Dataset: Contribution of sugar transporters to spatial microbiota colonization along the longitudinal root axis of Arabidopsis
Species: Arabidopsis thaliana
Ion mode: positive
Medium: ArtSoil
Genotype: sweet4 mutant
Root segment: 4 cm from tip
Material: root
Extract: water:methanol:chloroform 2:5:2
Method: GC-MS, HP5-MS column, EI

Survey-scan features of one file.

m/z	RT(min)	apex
429.1	20.74	7.9e4
295.1	20.74	3.3e4
503.2	20.74	2.7e4
341.0	20.74	2.4e4
361.2	20.93	1.8e4
267.2	21.12	2.2e4
267.2	21.19	2.6e4
221.1	21.46	8.9e4
355.1	21.46	8.9e4
73.1	21.46	7.7e4
281.0	21.46	7.4e4
429.1	21.46	5.7e4
295.1	21.46	2.8e4
503.2	21.46	2.3e4
341.0	21.46	2.1e4
204.1	21.62	3.3e4
191.1	21.62	3.5e4
129.0	21.62	1.6e4
217.1	21.62	3.5e4
73.1	21.94	9.6e4
324.2	21.94	6.9e4
361.2	21.94	5.9e4
217.1	21.94	5.8e4
129.0	21.94	2.4e4
169.1	21.94	2.1e4
103.0	21.94	2.1e4
271.1	21.94	1.9e4
243.1	21.94	1.9e4
204.1	21.99	2.0e5
191.1	21.99	4.2e4
221.1	22.15	7.7e4
73.1	22.15	7.0e4
281.1	22.15	6.4e4
341.0	22.15	1.9e4
355.1	22.15	7.2e4
429.1	22.15	4.9e4
295.1	22.15	2.4e4
217.1	22.74	2.2e4
221.1	22.87	4.9e4
281.1	22.87	4.6e4
